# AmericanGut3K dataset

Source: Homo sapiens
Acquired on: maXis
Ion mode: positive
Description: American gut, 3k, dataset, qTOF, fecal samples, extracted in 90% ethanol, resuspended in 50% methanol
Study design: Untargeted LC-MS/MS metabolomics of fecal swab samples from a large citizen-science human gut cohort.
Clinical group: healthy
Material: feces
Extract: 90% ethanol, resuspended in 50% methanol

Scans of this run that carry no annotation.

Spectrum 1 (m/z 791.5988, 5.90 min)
117.0913 100
175.1287 92
791.5906 86
721.3167 63
508.8491 56
784.4008 51
465.3308 48
782.4328 41
436.3031 37
684.2618 37

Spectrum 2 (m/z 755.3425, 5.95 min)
755.3504 100
753.4962 54
695.3245 26
635.3022 13
636.3127 13
753.3687 12
696.3320 12
145.0994 8
575.2939 8
639.3466 8

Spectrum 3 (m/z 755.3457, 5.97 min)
755.3454 100
253.1947 40
753.5028 30
695.3175 21
635.3068 18
455.2375 13
696.3170 11
515.2567 10
752.7430 9
197.1397 9

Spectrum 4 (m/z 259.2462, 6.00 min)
230.2464 100
240.2336 38
259.2442 36
231.2487 25
212.2417 13
221.9243 9
241.2370 8
90.0399 8
240.2048 7
239.7873 6

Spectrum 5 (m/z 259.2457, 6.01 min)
230.2491 100
240.2303 52
231.2509 41
259.2431 35
212.2386 19
208.0205 9
193.1037 6
77.0044 6
230.2111 5
156.0643 5

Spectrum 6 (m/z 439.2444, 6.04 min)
177.1641 100
178.1700 75
379.2116 71
319.1880 42
217.1523 35
196.1802 32
377.9286 31
173.1335 30
229.2411 29
317.1240 28

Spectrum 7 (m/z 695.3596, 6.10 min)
695.3548 100
515.3104 14
575.3207 13
171.1146 13
552.5318 13
693.3723 12
385.1749 11
475.3383 10
183.1220 10
571.8417 10

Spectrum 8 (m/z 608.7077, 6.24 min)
608.7104 100
133.0849 63
177.1115 58
89.0584 56
291.2285 42
551.2806 36
603.0338 34
221.1425 27
229.1947 27
601.3795 27

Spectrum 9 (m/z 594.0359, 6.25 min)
594.0378 100
133.0876 75
232.1333 67
188.1054 58
177.1160 55
144.0781 46
85.1009 40
291.2324 40
89.0599 39
102.0684 37

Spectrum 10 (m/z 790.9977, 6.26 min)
791.0031 100
89.0587 53
247.2113 40
133.0871 40
788.5338 31
147.0822 22
789.0369 21
782.4736 17
287.1771 16
451.2281 15

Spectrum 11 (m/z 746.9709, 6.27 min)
746.9735 100
744.4971 39
89.0593 23
133.0845 22
744.9941 20
177.1106 18
243.1500 10
144.0768 10
738.9516 9
247.2045 8

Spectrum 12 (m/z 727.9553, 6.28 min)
725.4596 100
724.9564 92
725.9670 43
89.0590 29
177.1113 22
291.2296 21
221.1395 16
133.0872 14
247.2067 10
124.0809 10
